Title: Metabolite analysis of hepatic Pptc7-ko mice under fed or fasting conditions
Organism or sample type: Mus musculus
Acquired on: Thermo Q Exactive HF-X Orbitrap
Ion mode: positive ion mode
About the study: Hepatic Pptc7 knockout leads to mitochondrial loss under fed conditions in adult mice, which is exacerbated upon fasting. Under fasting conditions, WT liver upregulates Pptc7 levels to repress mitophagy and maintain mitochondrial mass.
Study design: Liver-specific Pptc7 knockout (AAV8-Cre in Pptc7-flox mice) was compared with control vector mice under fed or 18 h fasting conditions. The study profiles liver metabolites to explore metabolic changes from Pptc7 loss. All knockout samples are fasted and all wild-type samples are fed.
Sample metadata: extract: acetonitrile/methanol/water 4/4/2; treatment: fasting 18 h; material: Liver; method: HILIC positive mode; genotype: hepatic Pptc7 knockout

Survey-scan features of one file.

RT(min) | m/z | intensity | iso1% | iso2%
4.29 | 114.091 | 7.3e5 | - | -
4.29 | 226.082 | 4.4e5 | - | -
4.34 | 328.247 | 6.4e5 | - | -
4.35 | 353.186 | 4.0e6 | 20 | -
4.35 | 516.298 | 7.2e5 | 30 | -
4.35 | 170.190 | 3.3e5 | - | -
4.37 | 118.086 | 8.2e5 | - | -
4.37 | 129.077 | 4.8e5 | - | -
4.42 | 300.289 | 1.5e6 | 19 | -
4.42 | 192.149 | 3.8e5 | - | -
4.46 | 112.087 | 2.6e6 | 7 | -
4.47 | 228.232 | 8.7e5 | 17 | -
4.47 | 157.170 | 7.9e5 | - | -
4.47 | 217.191 | 6.2e5 | - | -
4.47 | 149.018 | 5.4e5 | - | -
4.47 | 400.316 | 4.0e5 | 24 | -
4.53 | 232.118 | 1.3e6 | - | -
4.53 | 164.056 | 1.2e6 | 10 | -
4.53 | 228.268 | 5.5e5 | - | -
4.53 | 182.190 | 4.0e5 | - | -
4.53 | 321.202 | 3.9e5 | - | -
4.54 | 345.256 | 6.5e5 | - | -
4.59 | 505.410 | 9.4e5 | - | -
4.59 | 201.159 | 8.4e5 | - | -
4.61 | 792.603 | 4.0e6 | 58 | 18
4.61 | 202.216 | 7.6e5 | - | -
4.62 | 131.156 | 5.9e5 | - | -
4.63 | 165.924 | 4.2e5 | - | -
4.64 | 216.141 | 1.6e6 | - | -
4.64 | 130.255 | 5.6e5 | - | -
4.64 | 130.062 | 5.2e5 | - | -
4.65 | 98.072 | 6.4e5 | - | -
4.65 | 305.225 | 3.6e5 | - | -
4.68 | 74.097 | 1.2e6 | - | -
4.69 | 167.922 | 4.0e5 | - | -
4.70 | 200.237 | 2.3e6 | 15 | -
4.70 | 282.279 | 9.1e5 | 18 | -
4.70 | 124.897 | 4.0e5 | - | -
4.70 | 126.895 | 3.5e5 | - | -
4.72 | 289.248 | 1.1e6 | 19 | -
4.79 | 270.315 | 5.4e5 | - | -
4.87 | 123.055 | 3.1e6 | - | -
4.87 | 286.310 | 1.1e6 | 20 | -
4.89 | 143.081 | 3.8e5 | - | -
4.90 | 292.061 | 6.3e5 | - | -
4.90 | 175.126 | 6.2e5 | - | -
4.92 | 276.087 | 2.6e6 | 11 | 5
4.92 | 238.180 | 4.0e5 | - | -
4.93 | 275.277 | 1.7e6 | 9 | -
4.93 | 242.284 | 4.1e5 | - | -
4.94 | 174.149 | 1.2e6 | 10 | -
4.94 | 172.206 | 5.9e5 | - | -
5.00 | 360.285 | 3.9e5 | - | -
5.03 | 156.138 | 8.9e5 | - | -
5.05 | 316.284 | 1.5e6 | 20 | -
5.06 | 258.279 | 3.5e6 | - | -
5.06 | 330.283 | 1.8e6 | - | -
5.08 | 200.164 | 8.6e5 | - | -
5.09 | 259.282 | 6.2e5 | - | -
5.11 | 107.967 | 1.8e6 | - | -
5.11 | 155.154 | 1.7e6 | 12 | -
5.11 | 211.996 | 1.6e6 | - | -
5.19 | 246.242 | 2.6e6 | 16 | -
5.19 | 296.973 | 3.8e5 | - | -
5.21 | 166.097 | 5.6e5 | - | -
5.22 | 227.970 | 5.9e5 | - | -
5.23 | 305.225 | 1.1e6 | 20 | -
5.23 | 298.114 | 5.9e5 | - | -
5.23 | 776.510 | 5.6e5 | - | -
5.24 | 798.506 | 7.7e5 | - | -
5.26 | 166.072 | 4.5e5 | - | -
5.36 | 892.693 | 1.6e6 | 60 | -
5.36 | 317.189 | 1.5e6 | 21 | -
5.36 | 186.221 | 7.9e5 | - | -
5.36 | 339.171 | 3.9e5 | - | -
5.37 | 364.284 | 9.1e5 | - | -
5.45 | 210.133 | 3.5e6 | - | -
5.48 | 79.990 | 3.3e6 | - | -
5.48 | 172.079 | 1.1e6 | - | -
5.50 | 301.194 | 6.3e5 | - | -
5.52 | 88.076 | 1.6e6 | - | -
5.67 | 97.076 | 1.1e6 | - | -
5.67 | 270.242 | 4.7e5 | - | -
5.68 | 708.510 | 1.9e6 | - | -
5.68 | 694.495 | 1.1e6 | - | -
5.68 | 726.461 | 7.7e5 | - | -
5.68 | 864.661 | 5.6e5 | 68 | -
5.68 | 890.542 | 5.0e5 | - | -
5.68 | 799.509 | 4.4e5 | - | -
5.68 | 750.518 | 4.4e5 | 55 | -
5.68 | 446.253 | 4.1e5 | - | -
5.74 | 228.097 | 1.1e6 | - | -
5.78 | 775.536 | 4.8e5 | - | -
5.80 | 277.140 | 5.1e5 | - | -
5.81 | 462.266 | 9.9e5 | 31 | -
5.81 | 709.514 | 9.6e5 | - | -
5.81 | 774.533 | 9.3e5 | - | -
5.81 | 607.390 | 8.2e5 | - | -
5.81 | 250.079 | 5.6e5 | - | -
5.82 | 148.025 | 4.2e5 | - | -
5.87 | 695.498 | 5.3e5 | - | -
5.87 | 356.253 | 3.4e5 | - | -
5.93 | 776.556 | 4.5e5 | 48 | -
5.94 | 498.287 | 5.3e5 | - | -
5.94 | 446.398 | 4.1e5 | 37 | -
5.95 | 166.097 | 4.9e5 | - | -
5.97 | 200.164 | 2.9e6 | 12 | -
5.98 | 374.362 | 7.6e5 | - | -
6.05 | 142.122 | 5.5e5 | - | -
6.07 | 170.048 | 2.4e6 | 6 | 6
6.07 | 152.107 | 7.9e5 | - | -
6.07 | 750.541 | 3.4e5 | 42 | -
6.08 | 194.084 | 1.1e6 | - | -
6.08 | 748.526 | 1.0e6 | - | -
6.08 | 192.030 | 5.1e5 | - | -
6.09 | 533.325 | 9.0e5 | - | -
6.09 | 301.194 | 4.6e5 | - | -
6.11 | 262.237 | 6.1e5 | - | -
6.11 | 749.530 | 4.9e5 | - | -
6.11 | 91.055 | 3.5e5 | - | -
6.11 | 161.128 | 3.3e5 | - | -
6.13 | 139.914 | 2.0e6 | - | -
6.13 | 86.097 | 2.0e6 | - | -
6.13 | 104.107 | 1.6e6 | - | -
6.15 | 71.061 | 7.9e5 | - | -
6.18 | 665.459 | 3.0e6 | - | -
6.18 | 415.210 | 2.9e6 | - | -
6.18 | 460.268 | 7.0e5 | - | -
6.18 | 836.629 | 5.2e5 | 60 | -
6.19 | 724.527 | 8.8e5 | - | -
6.22 | 175.188 | 5.7e5 | - | -
6.23 | 432.237 | 9.3e5 | 34 | -
6.23 | 148.060 | 8.9e5 | - | -
6.23 | 570.456 | 4.3e5 | - | -
6.24 | 346.331 | 2.5e6 | 23 | -
6.24 | 725.530 | 5.0e5 | - | -
6.29 | 104.107 | 1.5e6 | - | -
6.31 | 86.097 | 1.9e6 | - | -
6.32 | 194.154 | 1.4e6 | - | -
6.32 | 167.129 | 3.4e5 | - | -
6.33 | 171.149 | 1.5e6 | - | -
6.33 | 155.054 | 3.6e5 | - | -
6.34 | 812.518 | 1.7e6 | - | -
6.35 | 680.479 | 3.0e6 | 47 | -
6.35 | 84.081 | 5.6e5 | - | -
6.35 | 666.462 | 5.4e5 | - | -
6.36 | 104.993 | 3.5e6 | - | -
6.36 | 104.107 | 1.6e6 | - | -
6.37 | 288.253 | 3.9e6 | 18 | -
6.37 | 416.214 | 8.9e5 | - | -
6.37 | 813.521 | 8.4e5 | - | -
6.37 | 432.383 | 7.8e5 | 31 | -
6.37 | 307.147 | 7.6e5 | - | -
6.37 | 649.518 | 6.2e5 | 48 | -
6.37 | 448.414 | 4.7e5 | - | -
6.37 | 828.492 | 3.2e5 | - | -
6.39 | 138.102 | 6.5e5 | - | -
6.40 | 177.138 | 9.9e5 | 15 | -
6.40 | 201.991 | 3.5e5 | - | -
6.40 | 402.336 | 3.3e5 | - | -
6.41 | 788.518 | 2.5e6 | 44 | -
6.41 | 814.533 | 1.4e6 | 47 | -
6.41 | 332.315 | 9.4e5 | 26 | -
6.41 | 651.533 | 6.6e5 | - | -
6.41 | 682.485 | 4.1e5 | - | -
6.41 | 810.502 | 4.0e5 | 44 | -
6.42 | 124.087 | 4.1e6 | 8 | -
6.42 | 104.107 | 1.4e6 | - | -
6.44 | 86.097 | 2.0e6 | - | -
6.44 | 202.366 | 4.0e5 | - | -
6.47 | 123.055 | 2.5e6 | - | -
6.47 | 259.103 | 4.9e5 | - | -
6.47 | 102.092 | 2.7e6 | - | -
6.48 | 244.227 | 3.5e5 | - | -
6.50 | 132.048 | 1.2e6 | - | -
6.50 | 111.092 | 1.1e6 | - | -
6.50 | 79.990 | 2.7e6 | - | -
6.52 | 104.107 | 1.6e6 | - | -
6.52 | 345.220 | 3.6e5 | - | -
6.53 | 132.048 | 1.4e6 | - | -
6.55 | 261.163 | 1.5e6 | 15 | -
6.55 | 625.517 | 8.1e5 | 44 | -
6.55 | 803.479 | 5.8e5 | - | -
6.57 | 172.079 | 2.6e6 | - | -
6.58 | 623.502 | 3.9e6 | 48 | -
6.58 | 787.506 | 3.9e6 | - | -
6.58 | 802.476 | 1.2e6 | - | -
6.58 | 808.486 | 8.5e5 | 50 | -
6.58 | 784.490 | 6.3e5 | - | -
6.58 | 804.485 | 3.3e5 | - | -
6.59 | 111.092 | 1.4e6 | - | -
6.59 | 284.098 | 1.2e6 | - | -
6.59 | 100.051 | 6.5e5 | - | -
6.61 | 104.107 | 1.6e6 | - | -
6.62 | 599.502 | 2.2e6 | 38 | -
6.62 | 760.489 | 6.6e5 | - | -
6.62 | 162.149 | 6.6e5 | - | -
6.62 | 785.492 | 4.2e5 | - | -
6.63 | 778.476 | 4.0e5 | - | -
6.65 | 104.107 | 1.7e6 | - | -
6.68 | 362.326 | 1.8e6 | 21 | -
6.69 | 254.117 | 3.7e5 | - | -
6.69 | 247.093 | 3.7e5 | - | -
6.70 | 112.087 | 1.4e6 | - | -
6.70 | 126.066 | 4.4e5 | - | -
6.70 | 156.084 | 3.6e5 | - | -
6.72 | 434.398 | 6.1e5 | 29 | -
6.72 | 602.522 | 5.8e5 | - | -
6.72 | 313.103 | 4.9e5 | - | -
6.74 | 111.092 | 2.3e6 | - | -
6.74 | 130.159 | 2.0e6 | - | -
6.74 | 180.032 | 1.0e6 | - | -
6.74 | 180.138 | 3.8e5 | - | -
6.75 | 166.097 | 3.6e5 | - | -
6.76 | 601.518 | 1.1e6 | - | -
6.78 | 120.966 | 1.1e6 | - | -
6.81 | 332.330 | 3.5e6 | 25 | -
6.81 | 746.560 | 1.1e6 | 30 | -
6.81 | 603.533 | 1.1e6 | 41 | -
6.81 | 473.264 | 4.2e5 | - | -
6.81 | 360.362 | 4.0e5 | - | -
6.82 | 316.222 | 6.9e5 | - | -
6.82 | 714.505 | 2.9e6 | 48 | -
6.82 | 575.502 | 2.9e6 | 39 | 10
6.82 | 736.488 | 7.6e5 | 34 | -
6.82 | 330.336 | 7.4e5 | 27 | -
6.82 | 433.277 | 7.3e5 | - | -
6.82 | 265.100 | 6.0e5 | - | -
6.82 | 270.315 | 4.9e5 | - | -
6.82 | 573.487 | 4.0e5 | - | -
6.82 | 242.284 | 3.5e5 | - | -
6.83 | 754.477 | 5.2e5 | 63 | -
6.84 | 79.990 | 2.8e6 | - | -
6.84 | 123.941 | 1.4e6 | - | -
6.85 | 146.019 | 3.8e6 | - | -
6.85 | 114.066 | 2.5e6 | - | -
6.86 | 130.159 | 2.2e6 | - | -
6.86 | 334.294 | 5.4e5 | - | -
6.86 | 113.107 | 5.1e5 | - | -
6.87 | 432.273 | 2.6e6 | - | -
6.87 | 104.107 | 2.1e6 | - | -
6.87 | 116.107 | 4.3e5 | - | -
6.87 | 205.943 | 3.8e5 | - | -
6.87 | 189.970 | 3.4e5 | - | -
6.88 | 690.506 | 4.7e5 | 46 | -
6.89 | 257.074 | 5.7e5 | - | -
6.89 | 218.943 | 3.8e5 | - | -
6.90 | 214.253 | 3.7e5 | - | -
6.91 | 104.107 | 2.0e6 | - | -
6.91 | 889.526 | 8.5e5 | 52 | -
6.91 | 158.154 | 7.3e5 | - | -
6.91 | 480.277 | 6.3e5 | - | -
6.91 | 238.143 | 3.9e5 | - | -
6.92 | 913.527 | 1.1e6 | 63 | 31
6.92 | 139.131 | 7.0e5 | - | -
6.92 | 794.058 | 3.5e5 | - | -
6.92 | 384.310 | 3.4e5 | - | -
6.93 | 865.526 | 1.5e6 | 47 | 26
6.93 | 454.292 | 1.3e6 | 28 | -
6.93 | 231.170 | 8.3e5 | - | -
6.93 | 482.323 | 6.7e5 | - | -
6.93 | 238.104 | 5.9e5 | - | -
6.93 | 170.092 | 3.7e5 | - | -
6.93 | 376.047 | 3.5e5 | - | -
6.93 | 303.308 | 3.3e5 | - | -
6.94 | 721.505 | 2.0e6 | 48 | 15
6.94 | 313.284 | 1.8e6 | 21 | -
6.94 | 138.055 | 1.7e6 | - | -
6.94 | 115.123 | 1.6e6 | - | -
6.94 | 212.095 | 1.4e6 | - | -
6.94 | 836.546 | 7.6e5 | 53 | -
6.94 | 462.393 | 6.5e5 | 40 | -
6.94 | 165.113 | 6.2e5 | - | -
6.94 | 892.693 | 6.1e5 | 69 | -
6.94 | 139.123 | 6.0e5 | - | -
6.94 | 881.503 | 5.2e5 | - | -
6.94 | 805.054 | 5.1e5 | - | -
6.94 | 216.123 | 4.9e5 | - | -
6.94 | 478.292 | 4.6e5 | - | -
6.94 | 94.045 | 4.4e5 | - | -
6.94 | 953.516 | 4.3e5 | - | -
6.94 | 206.077 | 4.0e5 | - | -
6.94 | 123.117 | 3.8e5 | - | -
6.95 | 244.263 | 2.4e6 | 17 | -
6.95 | 526.292 | 8.3e5 | 30 | -
6.95 | 265.154 | 8.2e5 | - | -
6.95 | 272.294 | 7.9e5 | - | -
6.95 | 124.112 | 7.6e5 | - | -
6.95 | 502.292 | 6.3e5 | - | -
6.95 | 480.308 | 4.7e5 | - | -
6.95 | 234.077 | 4.1e5 | - | -
6.95 | 159.027 | 4.0e5 | - | -
6.96 | 332.096 | 2.6e6 | 15 | -
6.96 | 261.163 | 1.9e6 | 15 | -
6.96 | 186.995 | 1.6e6 | - | -
6.96 | 356.279 | 1.4e6 | 24 | -
6.96 | 156.102 | 1.2e6 | - | -
6.96 | 559.150 | 7.9e5 | - | -
6.96 | 202.969 | 7.5e5 | - | -
6.96 | 289.292 | 4.7e5 | - | -
6.96 | 144.138 | 4.3e5 | - | -
6.96 | 358.295 | 3.9e5 | - | -
6.97 | 262.237 | 2.4e6 | - | -
6.97 | 246.242 | 1.8e6 | - | -
6.97 | 125.107 | 1.8e6 | - | -
6.97 | 343.295 | 9.7e5 | - | -
6.97 | 884.544 | 7.3e5 | - | -
6.97 | 931.527 | 6.5e5 | 51 | -
6.97 | 148.042 | 5.8e5 | - | -
6.97 | 284.972 | 5.6e5 | - | -
6.97 | 239.106 | 5.4e5 | - | -
6.97 | 111.519 | 3.9e5 | - | -
6.97 | 838.554 | 3.6e5 | - | -
6.98 | 909.544 | 3.1e6 | 46 | 29
6.98 | 130.159 | 1.8e6 | - | -
6.98 | 256.299 | 1.7e6 | - | -
6.98 | 178.072 | 1.5e6 | - | -
6.98 | 196.180 | 1.2e6 | 16 | -
6.98 | 563.264 | 9.8e5 | 38 | -
6.98 | 138.043 | 9.7e5 | - | -
6.98 | 885.548 | 9.6e5 | 58 | -
6.98 | 860.542 | 7.5e5 | 40 | -
6.98 | 537.167 | 6.8e5 | - | -
6.98 | 267.116 | 6.7e5 | - | -
6.98 | 74.061 | 6.3e5 | - | -
6.98 | 925.516 | 3.9e5 | - | -
6.98 | 332.279 | 3.6e5 | - | -
6.98 | 829.051 | 3.3e5 | - | -
6.98 | 793.052 | 3.2e5 | - | -
6.99 | 138.055 | 1.2e6 | - | -
6.99 | 852.548 | 6.2e5 | - | -
6.99 | 102.034 | 4.3e5 | - | -
6.99 | 169.133 | 4.1e5 | - | -
7.00 | 102.128 | 2.5e6 | - | -
7.00 | 206.083 | 4.6e5 | - | -
7.00 | 192.138 | 3.8e5 | - | -
7.01 | 108.081 | 4.4e5 | - | -
7.01 | 91.055 | 4.1e5 | - | -
7.02 | 174.149 | 1.5e6 | - | -
7.02 | 625.518 | 1.4e6 | 48 | -
7.02 | 860.615 | 1.0e6 | - | -
7.02 | 221.131 | 8.1e5 | - | -
7.02 | 827.536 | 5.4e5 | - | -
7.03 | 854.565 | 3.6e6 | 50 | -
7.03 | 844.524 | 3.4e6 | 52 | -
7.03 | 887.562 | 2.7e6 | 55 | -
7.03 | 820.521 | 2.1e6 | 54 | -
7.03 | 132.048 | 1.7e6 | - | -
7.03 | 766.572 | 1.4e6 | 53 | -
7.03 | 240.101 | 1.3e6 | - | -
7.03 | 818.565 | 9.5e5 | - | -
7.03 | 872.556 | 5.4e5 | - | -
7.03 | 258.170 | 5.0e5 | - | -
7.03 | 391.331 | 4.4e5 | - | -
7.03 | 490.400 | 4.3e5 | - | -
7.04 | 796.581 | 3.5e6 | - | -
7.04 | 904.588 | 3.2e6 | 45 | 16
7.04 | 792.588 | 1.4e6 | 36 | -
7.04 | 822.594 | 1.1e6 | - | -
7.04 | 848.552 | 8.3e5 | - | -
7.05 | 856.580 | 4.0e6 | 56 | -
7.05 | 794.603 | 2.2e6 | 65 | -
7.05 | 802.535 | 2.0e6 | 46 | -
7.05 | 790.572 | 1.3e6 | - | -
7.05 | 848.613 | 1.1e6 | 77 | -
7.05 | 862.628 | 8.0e5 | - | -
7.05 | 363.300 | 6.8e5 | - | -
7.05 | 476.300 | 5.8e5 | - | -
7.06 | 824.616 | 1.3e6 | 56 | -
7.06 | 776.579 | 6.5e5 | - | -
7.06 | 870.542 | 5.2e5 | - | -
7.06 | 800.575 | 5.0e5 | - | -
7.06 | 842.562 | 4.6e5 | - | -
7.06 | 766.533 | 4.2e5 | - | -
7.07 | 820.583 | 3.9e6 | 56 | -
7.07 | 599.503 | 1.8e6 | 41 | -
7.07 | 793.558 | 1.6e6 | - | -
7.07 | 818.604 | 1.2e6 | 50 | -
7.07 | 826.533 | 9.2e5 | - | -
7.07 | 819.568 | 7.7e5 | - | -
7.07 | 861.619 | 7.0e5 | - | -
7.07 | 797.587 | 2.1e6 | 40 | -
7.07 | 794.566 | 1.8e6 | 60 | -
7.07 | 838.628 | 1.3e6 | 51 | -
7.07 | 772.547 | 9.2e5 | - | -
7.07 | 791.576 | 7.8e5 | - | -
7.07 | 820.619 | 6.9e5 | 77 | -
7.09 | 822.533 | 7.3e5 | - | -
7.09 | 775.564 | 6.8e5 | - | -
7.09 | 796.619 | 5.9e5 | - | -
7.09 | 792.551 | 1.9e6 | - | -
7.09 | 140.010 | 5.7e5 | - | -
7.10 | 101.108 | 3.3e5 | - | -
7.12 | 800.616 | 2.0e6 | 59 | -
7.12 | 768.588 | 1.6e6 | 50 | -
7.12 | 79.990 | 1.0e6 | - | -
7.12 | 603.532 | 8.0e5 | - | -
7.12 | 125.000 | 8.0e5 | - | -
7.12 | 98.984 | 3.3e5 | - | -
7.13 | 770.568 | 3.8e6 | 43 | -
